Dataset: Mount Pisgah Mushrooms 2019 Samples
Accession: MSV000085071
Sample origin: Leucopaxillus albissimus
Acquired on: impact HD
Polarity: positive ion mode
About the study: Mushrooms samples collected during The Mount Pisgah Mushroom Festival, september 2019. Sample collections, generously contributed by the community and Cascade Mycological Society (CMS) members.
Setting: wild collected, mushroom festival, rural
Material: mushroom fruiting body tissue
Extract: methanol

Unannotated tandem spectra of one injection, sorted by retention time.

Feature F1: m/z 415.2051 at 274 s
{79.0221, 3}
{91.0264, 6}
{95.0569, 5}
{104.0324, 3}
{105.0415, 6}
{107.0567, 19}
{109.0733, 3}
{110.0784, 3}
{111.0883, 3}
{119.0586, 100}
{120.0621, 12}
{124.9734, 3}
{127.0062, 25}
{128.0138, 3}
{133.0765, 3}
{135.0547, 17}
{135.0924, 4}
{139.0883, 3}
{145.0185, 8}
{145.0779, 4}
{147.0920, 4}
{154.1103, 3}
{159.0943, 4}
{170.0516, 3}
{184.0513, 17}
{185.0792, 5}
{186.0851, 5}
{187.0881, 5}
{261.2034, 3}
{270.1297, 3}
{277.2015, 4}
{290.2017, 3}
{351.1701, 3}
{412.2764, 5}
{413.2849, 3}
{413.3102, 5}

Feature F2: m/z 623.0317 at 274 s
{125.9673, 4}
{149.1084, 6}
{161.9988, 9}
{179.0272, 18}
{184.0520, 6}
{191.0865, 4}
{233.0423, 8}
{269.9204, 4}
{289.9324, 6}
{308.0788, 9}
{315.2191, 16}
{331.9422, 6}
{351.9520, 5}
{393.9640, 15}
{413.9694, 13}
{415.9661, 10}
{455.9821, 13}
{457.9778, 6}
{475.9882, 16}
{477.9847, 27}
{540.0033, 79}
{541.0032, 10}
{547.2822, 8}
{558.0156, 28}
{623.0312, 100}

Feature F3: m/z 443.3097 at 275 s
{69.0366, 4}
{81.0399, 8}
{86.0665, 23}
{93.0401, 3}
{95.0558, 9}
{105.0419, 3}
{109.0741, 6}
{123.0542, 5}
{123.0923, 4}
{127.0067, 5}
{132.0772, 42}
{133.0762, 7}
{145.0520, 100}
{145.0772, 5}
{146.0549, 10}
{157.0780, 3}
{173.0749, 4}
{183.1173, 4}
{184.0505, 4}
{185.0775, 7}
{186.0864, 8}
{187.0900, 4}
{229.0583, 4}
{267.1347, 3}
{268.1777, 3}
{283.1519, 4}
{285.1465, 67}
{286.1495, 15}
{301.1609, 3}
{315.2190, 46}
{316.2226, 18}
{351.1712, 4}
{369.1830, 4}
{397.3013, 8}
{423.2852, 6}
{441.3031, 24}

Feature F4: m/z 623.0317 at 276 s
{195.1201, 7}
{277.2023, 13}
{289.9292, 5}
{295.2136, 7}
{331.9423, 8}
{335.2078, 18}
{351.9512, 7}
{353.9460, 5}
{393.9607, 18}
{395.9603, 4}
{413.9707, 14}
{415.9688, 9}
{455.9803, 19}
{457.9781, 6}
{475.9897, 16}
{477.9855, 31}
{540.0030, 78}
{541.0085, 9}
{558.0162, 28}
{559.0172, 4}
{623.0316, 100}

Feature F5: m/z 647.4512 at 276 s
{335.2087, 100}
{336.2121, 21}
{337.2231, 12}

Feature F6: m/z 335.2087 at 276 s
{79.0239, 2}
{91.0240, 1}
{93.0410, 2}
{95.0560, 2}
{100.0828, 1}
{105.0400, 1}
{107.0567, 1}
{109.0745, 2}
{119.0578, 2}
{121.0733, 1}
{127.0087, 1}
{135.0904, 1}
{143.0021, 1}
{171.0056, 2}
{185.0776, 2}
{195.0497, 2}
{211.0447, 2}
{225.0583, 2}
{229.0600, 1}
{231.0730, 1}
{245.0916, 1}
{247.0715, 1}
{249.0603, 1}
{251.0815, 3}
{255.0749, 2}
{267.0753, 3}
{269.0894, 2}
{273.0850, 2}
{277.2169, 1}
{285.0861, 3}
{286.0868, 1}
{287.1015, 2}
{294.2294, 5}
{319.2082, 2}
{333.1613, 2}
{335.2085, 100}

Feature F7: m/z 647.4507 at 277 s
{279.2180, 2}
{297.2292, 4}
{335.2085, 59}
{336.2124, 14}
{337.2242, 100}
{338.2274, 16}

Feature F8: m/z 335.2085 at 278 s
{60.0458, 1}
{81.0376, 1}
{93.0414, 1}
{95.0149, 1}
{99.9919, 1}
{105.0428, 1}
{107.0587, 1}
{125.9968, 1}
{127.0056, 6}
{135.0536, 1}
{141.0219, 1}
{145.0780, 2}
{149.0729, 1}
{159.0563, 1}
{169.0546, 2}
{176.1215, 1}
{181.0366, 1}
{184.9628, 1}
{185.0779, 5}
{186.0858, 3}
{195.0787, 2}
{202.0657, 1}
{208.1132, 1}
{211.0496, 1}
{229.0606, 2}
{236.1043, 1}
{247.0659, 2}
{249.0657, 1}
{255.0769, 1}
{267.1533, 1}
{276.2153, 1}
{294.2293, 2}
{295.2318, 2}
{297.1395, 1}
{319.2125, 2}
{335.2084, 100}

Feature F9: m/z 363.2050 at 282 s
{79.0234, 29}
{95.0559, 57}
{105.0408, 52}
{109.0745, 48}
{119.0611, 27}
{125.9977, 33}
{127.0063, 29}
{144.0592, 39}
{159.0933, 32}
{177.0682, 40}
{185.0757, 41}
{186.0885, 29}
{189.1032, 26}
{223.1037, 26}
{351.1779, 32}
{361.2276, 31}
{363.2050, 100}

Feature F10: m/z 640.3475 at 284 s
{122.0336, 11}
{127.0061, 3}
{134.0336, 3}
{140.0459, 11}
{152.0474, 13}
{170.0586, 7}
{184.0517, 13}
{185.0806, 4}
{186.0847, 4}
{188.0713, 25}
{189.0742, 5}
{206.0830, 8}
{220.0185, 9}
{230.0782, 5}
{288.9952, 4}
{294.0614, 10}
{333.1957, 5}
{337.2630, 100}
{338.2660, 26}
{461.1979, 5}
{473.1953, 6}
{516.3060, 4}
{535.3311, 4}
{538.2894, 18}
{539.2957, 7}
{556.3000, 33}
{557.3046, 11}
{558.3119, 3}
{575.3820, 5}
{586.3095, 5}
{593.3895, 8}
{594.4091, 24}
{595.4075, 8}
{604.3260, 5}
{605.3195, 3}
{637.3505, 4}

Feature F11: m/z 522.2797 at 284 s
{81.0391, 4}
{88.0089, 9}
{95.0565, 7}
{98.9555, 10}
{106.0219, 5}
{109.0737, 5}
{121.0745, 3}
{123.0907, 3}
{133.0765, 2}
{135.0922, 2}
{137.1079, 2}
{147.0924, 3}
{149.1094, 3}
{154.9873, 15}
{161.1101, 3}
{163.1261, 2}
{172.9992, 15}
{245.2103, 5}
{263.2215, 12}
{264.2252, 3}
{337.2630, 100}
{338.2665, 29}
{339.2698, 3}
{350.2589, 13}
{351.2614, 3}

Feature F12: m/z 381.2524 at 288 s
{88.0846, 6}
{91.0252, 5}
{105.0054, 5}
{109.0717, 5}
{121.0359, 7}
{124.9928, 6}
{147.0956, 6}
{179.1181, 5}
{184.0547, 6}
{185.0798, 16}
{381.2535, 100}

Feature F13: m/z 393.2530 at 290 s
{95.0322, 4}
{95.0565, 4}
{105.0409, 7}
{127.0069, 9}
{147.0933, 6}
{168.0724, 3}
{184.0511, 6}
{185.0835, 7}
{186.0872, 7}
{195.0968, 4}
{209.1149, 4}
{247.1404, 3}
{249.1464, 4}
{250.1531, 5}
{261.1417, 3}
{295.1789, 3}
{335.2042, 4}
{341.2407, 4}
{350.1649, 4}
{367.1678, 3}
{375.2909, 3}
{391.2370, 19}
{391.2984, 4}
{393.2524, 100}

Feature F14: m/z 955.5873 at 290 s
{216.0450, 4}
{263.2227, 4}
{306.2658, 4}
{337.2629, 81}
{338.2672, 18}
{339.2704, 2}
{417.2328, 5}
{460.2765, 26}
{461.2798, 7}
{478.2881, 100}
{479.2917, 27}
{480.2910, 4}

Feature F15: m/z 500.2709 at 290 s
{120.9394, 7}
{145.9733, 3}
{176.9712, 6}
{184.0533, 3}
{194.9832, 11}
{337.1949, 2}
{337.2635, 22}
{338.2661, 6}
{359.2436, 3}
{377.2581, 5}
{439.2165, 15}
{440.2190, 3}
{455.1785, 3}
{457.2271, 100}
{458.2298, 24}
{459.2358, 4}
{473.1913, 13}
{474.2000, 4}
{497.2846, 3}
{500.2718, 8}

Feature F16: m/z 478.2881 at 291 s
{67.0214, 3}
{79.0210, 4}
{81.0382, 7}
{83.0558, 3}
{91.0250, 3}
{93.0402, 8}
{95.0560, 8}
{98.9564, 3}
{105.0407, 3}
{107.0575, 4}
{109.0733, 4}
{119.0591, 5}
{121.0753, 4}
{123.0913, 4}
{127.0067, 10}
{133.0758, 3}
{135.0924, 8}
{147.0926, 4}
{149.1083, 4}
{151.1265, 2}
{153.0096, 2}
{154.9880, 5}
{172.9979, 3}
{177.1444, 3}
{185.0775, 10}
{186.0858, 12}
{196.0531, 19}
{243.1937, 2}
{261.2058, 4}
{263.2224, 3}
{306.2660, 19}
{307.2739, 3}
{337.2635, 100}
{338.2661, 21}
{437.2407, 4}
{458.2989, 8}

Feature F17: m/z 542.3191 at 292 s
{86.0660, 5}
{104.0788, 38}
{105.0815, 3}
{146.9579, 18}
{184.0526, 2}
{337.2637, 12}
{338.2675, 3}
{439.2172, 3}
{473.1912, 2}
{483.2432, 100}
{484.2469, 30}
{485.2491, 5}
{502.3235, 2}
{542.3196, 13}

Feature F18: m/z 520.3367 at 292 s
{86.0659, 5}
{104.0787, 26}
{124.9735, 6}
{184.0527, 100}
{185.0561, 6}
{258.0945, 2}
{337.2641, 3}
{502.3247, 4}
{520.3358, 12}

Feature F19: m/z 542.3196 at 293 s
{86.0653, 3}
{104.0786, 32}
{109.0740, 2}
{146.9582, 21}
{184.0524, 8}
{185.0757, 3}
{337.2627, 15}
{338.2667, 4}
{359.2436, 3}
{437.2027, 3}
{439.2171, 3}
{440.2225, 2}
{455.2033, 4}
{473.1926, 2}
{483.2434, 100}
{484.2475, 29}
{485.2495, 3}
{498.3306, 2}
{542.3190, 14}

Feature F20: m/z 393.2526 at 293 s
{81.0367, 3}
{91.0240, 3}
{105.0433, 4}
{107.0554, 4}
{108.0615, 2}
{109.0732, 7}
{113.0455, 3}
{125.9979, 5}
{127.0067, 5}
{133.0762, 5}
{157.0795, 3}
{164.1354, 3}
{171.0968, 5}
{185.0779, 3}
{187.0811, 3}
{195.0984, 3}
{207.0229, 2}
{225.1434, 3}
{237.1411, 3}
{277.0778, 2}
{290.2003, 2}
{349.1566, 4}
{375.2455, 4}
{375.2919, 4}
{391.2359, 100}
{393.2510, 47}

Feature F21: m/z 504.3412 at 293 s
{79.0208, 3}
{81.0381, 8}
{95.0560, 4}
{99.0519, 3}
{105.0393, 4}
{107.0558, 5}
{109.0726, 7}
{119.0577, 4}
{121.0757, 6}
{125.0719, 3}
{127.0054, 6}
{133.0737, 5}
{140.0441, 6}
{150.0441, 11}
{151.0871, 4}
{155.0822, 3}
{168.0565, 100}
{169.0612, 6}
{177.1077, 3}
{184.0525, 20}
{185.0777, 21}
{186.0855, 18}
{237.0888, 3}
{263.2255, 4}
{268.0270, 4}
{277.2005, 6}
{278.2049, 5}
{337.2596, 21}
{369.1875, 4}
{408.7907, 6}
{480.3191, 4}
{486.3315, 6}
{498.3296, 4}
{501.3088, 5}
{502.3137, 5}
{504.3394, 8}

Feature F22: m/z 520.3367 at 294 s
{86.0657, 3}
{104.0794, 14}
{124.9734, 5}
{127.0068, 2}
{184.0524, 100}
{185.0562, 7}
{185.0762, 7}
{186.0844, 3}
{337.2633, 5}
{502.3246, 4}
{520.3372, 11}

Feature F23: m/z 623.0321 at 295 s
{289.9312, 5}
{331.9421, 10}
{351.9495, 6}
{353.9457, 5}
{393.9632, 20}
{395.9576, 4}
{413.9691, 11}
{415.9648, 12}
{455.9833, 15}
{457.9788, 5}
{475.9875, 17}
{477.9848, 35}
{540.0034, 93}
{541.0075, 10}
{558.0135, 27}
{623.0315, 100}

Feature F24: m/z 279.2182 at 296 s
{65.0061, 7}
{67.0219, 40}
{71.0178, 4}
{77.0097, 5}
{79.0235, 30}
{81.0387, 98}
{91.0237, 24}
{93.0397, 19}
{95.0568, 100}
{96.0605, 5}
{105.0413, 17}
{106.0488, 7}
{107.0581, 22}
{109.0386, 9}
{109.0737, 34}
{110.0396, 5}
{110.0765, 4}
{119.0576, 10}
{121.0740, 21}
{123.0523, 4}
{123.0905, 13}
{131.0589, 15}
{133.0738, 9}
{135.0548, 10}
{135.0930, 6}
{137.1093, 6}
{145.0788, 10}
{147.0922, 12}
{149.1089, 11}
{151.0889, 4}
{159.0940, 7}
{173.1115, 12}
{175.1277, 5}
{177.1046, 5}
{205.0828, 4}
{277.2090, 4}

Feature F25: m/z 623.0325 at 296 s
{269.9224, 4}
{289.9274, 5}
{290.9142, 4}
{331.9451, 9}
{351.9505, 5}
{353.9468, 5}
{393.9615, 18}
{413.9705, 11}
{415.9661, 11}
{455.9807, 14}
{457.9792, 4}
{475.9875, 17}
{477.9832, 30}
{540.0030, 88}
{541.0078, 9}
{558.0142, 17}
{623.0327, 100}

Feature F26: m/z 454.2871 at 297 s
{85.0703, 3}
{95.0562, 3}
{98.9552, 2}
{109.0736, 2}
{123.0891, 2}
{154.9861, 4}
{173.0016, 2}
{239.2204, 4}
{282.2658, 16}
{283.2696, 2}
{313.2618, 100}
{314.2648, 21}
{315.2658, 3}
{317.1698, 2}
{335.1799, 3}

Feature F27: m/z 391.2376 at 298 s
{93.0400, 6}
{95.0545, 4}
{98.9553, 4}
{105.0419, 4}
{107.0565, 5}
{109.0713, 5}
{136.9071, 8}
{154.9182, 4}
{157.0766, 7}
{177.1387, 3}
{181.0729, 3}
{184.0565, 3}
{192.9409, 4}
{195.0480, 3}
{209.1143, 3}
{223.1284, 6}
{233.1134, 4}
{236.1426, 4}
{237.1472, 4}
{247.0701, 4}
{249.1504, 4}
{253.1434, 4}
{261.1501, 5}
{262.1531, 3}
{269.0892, 4}
{317.1654, 15}
{331.1704, 4}
{333.1306, 4}
{333.1627, 3}
{335.1794, 18}
{336.1903, 3}
{351.1758, 4}
{353.1923, 8}
{369.1853, 5}
{373.2786, 4}
{391.2364, 100}

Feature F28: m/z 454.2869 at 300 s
{67.0215, 3}
{81.0390, 8}
{83.0533, 3}
{88.0826, 4}
{95.0560, 10}
{98.9549, 3}
{105.0423, 6}
{107.0567, 5}
{109.0744, 8}
{119.0592, 3}
{120.9401, 13}
{121.0749, 4}
{123.0903, 4}
{127.0064, 3}
{133.0766, 5}
{135.0930, 3}
{137.1069, 4}
{147.0924, 5}
{149.1085, 3}
{154.9872, 8}
{161.1089, 5}
{165.1057, 2}
{175.1253, 5}
{184.0526, 2}
{194.9835, 4}
{245.2080, 4}
{263.2232, 10}
{277.1975, 3}
{313.2628, 6}
{315.2195, 9}
{316.2210, 2}
{333.1674, 3}
{337.2627, 100}
{338.2681, 15}
{351.1728, 4}
{397.3028, 3}

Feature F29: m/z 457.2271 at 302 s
{79.0226, 5}
{81.0387, 15}
{83.0550, 11}
{93.0399, 9}
{95.0565, 18}
{105.0431, 6}
{107.0580, 7}
{109.0728, 19}
{119.0574, 8}
{120.9393, 44}
{121.0737, 9}
{127.0072, 8}
{133.0770, 7}
{135.0918, 6}
{149.1087, 5}
{161.1132, 7}
{194.0813, 5}
{194.9823, 11}
{219.0867, 6}
{312.1864, 6}
{317.1660, 15}
{335.1811, 25}
{336.1820, 8}
{337.2648, 100}
{338.2656, 20}
{339.2677, 5}
{340.1783, 6}
{353.1906, 15}
{358.1976, 5}
{359.2423, 9}
{392.2472, 11}
{393.2577, 6}
{410.2624, 19}
{411.2657, 6}
{455.3171, 7}
{457.2268, 28}

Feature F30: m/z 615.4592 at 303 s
{301.2012, 14}
{302.2050, 3}
{319.2125, 100}
{320.2163, 22}
{321.2191, 2}

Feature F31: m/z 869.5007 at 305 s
{81.0387, 2}
{95.0565, 3}
{98.9552, 6}
{109.0731, 3}
{121.0749, 2}
{123.0905, 3}
{137.1075, 2}
{149.1093, 3}
{151.1252, 4}
{154.9872, 46}
{161.1095, 3}
{163.1251, 2}
{165.1413, 3}
{172.9992, 13}
{245.2104, 20}
{246.2141, 3}
{263.2219, 56}
{264.2253, 12}
{337.2633, 100}
{338.2668, 23}
{339.2706, 3}
{417.2329, 14}
{418.2364, 3}

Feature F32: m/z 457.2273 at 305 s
{67.0224, 2}
{81.0387, 5}
{91.0252, 2}
{93.0403, 3}
{95.0560, 5}
{98.9556, 2}
{107.0581, 2}
{109.0728, 5}
{120.9390, 14}
{121.0746, 2}
{123.0899, 2}
{131.0590, 2}
{133.0770, 3}
{135.0920, 2}
{136.9053, 2}
{145.0765, 2}
{147.0914, 2}
{154.9189, 3}
{161.1093, 2}
{163.1246, 2}
{176.9722, 5}
{194.9831, 34}
{227.1223, 1}
{313.2516, 3}
{337.2628, 54}
{338.2653, 15}
{339.2694, 3}
{359.2469, 4}
{360.2511, 1}
{377.2562, 13}
{378.2597, 3}
{410.2633, 5}
{439.2174, 16}
{440.2154, 3}
{454.2580, 2}
{457.2264, 100}

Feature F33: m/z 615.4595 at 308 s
{93.0422, 3}
{105.0394, 3}
{125.0703, 3}
{127.0073, 3}
{135.0901, 4}
{140.0445, 3}
{145.0513, 4}
{163.0915, 2}
{179.1272, 3}
{181.0811, 3}
{184.0516, 11}
{185.0507, 3}
{185.0780, 4}
{186.0842, 3}
{189.1366, 2}
{230.0830, 3}
{277.2018, 4}
{301.1984, 20}
{302.2053, 5}
{315.1822, 9}
{316.1831, 5}
{317.1967, 100}
{318.1994, 24}
{319.2129, 88}
{320.2147, 26}
{321.2240, 8}
{322.2663, 2}
{337.2554, 2}
{341.1909, 3}
{349.2281, 10}
{353.1866, 6}
{389.1656, 2}
{407.2168, 3}
{501.2994, 2}
{612.3911, 3}
{613.4098, 3}

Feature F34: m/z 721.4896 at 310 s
{132.0755, 1}
{184.0524, 1}
{277.2035, 1}
{295.2154, 1}
{335.2081, 3}
{336.2162, 1}
{339.1769, 1}
{351.2019, 1}
{353.2174, 1}
{383.1247, 1}
{391.2377, 2}
{392.2411, 1}
{393.2518, 1}
{409.2492, 2}
{581.3655, 1}
{718.4540, 1}
{719.4742, 13}
{721.4888, 100}

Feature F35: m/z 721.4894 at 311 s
{184.0531, 1}
{277.2007, 1}
{335.2102, 3}
{336.2112, 1}
{349.2246, 2}
{351.2035, 1}
{353.2165, 2}
{354.2206, 1}
{383.1292, 1}
{391.2395, 2}
{392.2435, 1}
{409.2533, 2}
{410.2568, 1}
{425.2223, 1}
{581.3630, 1}
{593.3677, 1}
{595.3770, 1}
{719.4735, 11}
{721.4894, 100}

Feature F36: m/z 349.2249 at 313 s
{93.0383, 2}
{197.0812, 2}
{218.0342, 3}
{302.2303, 3}
{349.2249, 100}

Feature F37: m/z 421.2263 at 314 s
{80.0192, 4}
{86.0637, 4}
{105.0409, 6}
{106.0453, 8}
{109.0738, 4}
{121.0732, 4}
{123.0304, 6}
{128.0452, 8}
{130.0631, 5}
{132.0815, 4}
{133.0768, 4}
{144.0551, 4}
{145.0501, 4}
{145.0771, 5}
{154.9878, 4}
{155.0624, 7}
{157.0773, 5}
{171.0948, 7}
{175.0871, 4}
{185.0800, 4}
{233.1125, 4}
{235.1267, 4}
{255.0815, 4}
{277.2028, 10}
{283.1512, 4}
{295.1868, 5}
{321.1327, 5}
{333.1627, 40}
{334.1646, 11}
{351.1737, 67}
{352.1748, 10}
{369.1842, 100}
{370.1887, 17}
{379.2917, 4}
{383.1746, 4}
{421.2253, 5}

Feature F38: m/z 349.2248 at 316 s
{81.0403, 2}
{93.0405, 3}
{95.0571, 2}
{97.0714, 3}
{111.0882, 2}
{121.0748, 2}
{139.0832, 2}
{140.0906, 1}
{209.0971, 7}
{253.1802, 2}
{265.1239, 2}
{335.1787, 1}
{349.2253, 100}

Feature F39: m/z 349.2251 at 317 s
{81.0384, 4}
{82.9154, 2}
{93.0399, 4}
{97.0646, 3}
{98.0749, 2}
{124.9771, 3}
{133.0759, 3}
{148.0635, 2}
{158.0867, 2}
{171.0959, 3}
{209.0935, 3}
{265.1276, 2}
{349.2242, 100}

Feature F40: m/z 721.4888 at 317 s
{184.0499, 3}
{335.2072, 3}
{349.2237, 3}
{351.2054, 2}
{391.2396, 3}
{409.2493, 3}
{627.4611, 2}
{718.4579, 2}
{719.4727, 65}
{721.4880, 100}
